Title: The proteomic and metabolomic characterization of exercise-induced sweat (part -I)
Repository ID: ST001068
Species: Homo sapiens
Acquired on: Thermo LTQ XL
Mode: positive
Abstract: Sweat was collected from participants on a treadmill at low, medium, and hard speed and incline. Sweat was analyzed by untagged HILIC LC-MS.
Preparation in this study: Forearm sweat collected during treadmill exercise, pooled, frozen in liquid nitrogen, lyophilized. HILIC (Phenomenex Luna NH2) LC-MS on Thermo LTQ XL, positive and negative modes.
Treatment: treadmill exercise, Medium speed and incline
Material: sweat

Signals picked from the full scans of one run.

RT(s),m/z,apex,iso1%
313,132.003,1.1e5,-
313,62.060,1.2e5,-
315,106.045,1.3e5,-
317,75.099,9.1e4,-
317,124.100,1.1e5,-
319,83.060,9.7e4,-
322,75.099,1.0e5,-
322,124.100,1.0e5,-
322,72.081,9.3e4,-
323,86.096,8.1e4,-
323,62.060,1.2e5,-
327,86.096,1.2e5,-
327,134.019,1.3e5,-
327,125.076,1.1e5,-
328,195.122,1.3e5,-
328,124.087,1.1e5,-
328,91.058,1.3e5,-
332,72.080,9.0e4,-
332,124.087,1.1e5,-
334,186.889,1.2e5,-
334,86.097,1.1e5,-
335,81.988,1.4e5,-
338,90.976,1.2e5,-
339,75.100,1.2e5,-
340,81.988,1.1e5,-
341,72.080,1.1e5,-
342,75.100,1.1e5,-
346,72.081,1.2e5,-
347,177.024,1.3e5,-
349,81.988,1.2e5,-
351,75.100,1.3e5,-
351,83.060,1.1e5,-
353,86.096,1.1e5,-
357,86.096,1.3e5,-
359,186.857,1.2e5,-
359,217.104,1.1e5,-
361,65.019,1.2e5,-
362,217.104,1.2e5,-
363,73.076,1.0e5,-
364,83.060,1.2e5,-
364,65.019,1.0e5,-
365,86.096,1.3e5,-
367,124.086,1.3e5,-
367,73.076,9.5e4,-
369,186.893,1.3e5,-
369,83.060,1.0e5,-
371,86.096,1.3e5,-
380,124.087,1.3e5,-
384,76.039,1.1e5,-
390,83.060,9.7e4,-
390,73.076,1.1e5,-
391,110.071,1.3e5,-
395,124.087,1.3e5,-
401,217.104,1.2e5,-
402,86.096,1.3e5,-
423,60.081,9.1e4,-
432,73.076,1.3e5,-
440,139.119,1.3e5,-
450,84.081,1.2e5,-
460,155.126,1.3e5,-
467,73.076,1.2e5,-
476,240.180,1.1e5,-
485,217.104,1.2e5,-
495,110.008,1.2e5,-
509,124.087,1.2e5,-
510,73.076,1.2e5,-
529,139.118,1.1e5,-
530,83.060,1.2e5,-
532,60.081,1.1e5,-
547,124.086,1.3e5,-
548,73.076,1.3e5,-
552,212.148,1.2e5,-
552,124.087,1.3e5,-
555,72.081,1.3e5,-
569,139.118,1.3e5,-
570,73.076,1.3e5,-
579,73.076,1.3e5,-
598,75.100,1.3e5,-
601,83.060,1.0e5,-
620,73.076,1.1e5,-
654,94.062,1.2e5,-
749,139.118,1.3e5,-
750,83.061,9.6e4,-
755,90.091,1.2e5,-
760,83.060,1.3e5,-
769,72.080,1.2e5,-
769,83.060,1.1e5,-
771,90.091,1.4e5,-
777,70.065,1.2e5,-
783,84.081,1.2e5,-
783,72.080,1.3e5,-
786,73.076,1.2e5,-
789,72.080,1.1e5,-
789,83.060,1.2e5,-
794,72.080,1.1e5,-
801,79.990,1.3e5,-
803,83.060,1.1e5,-
809,87.091,1.2e5,-
810,86.096,1.2e5,-
810,83.060,1.2e5,-
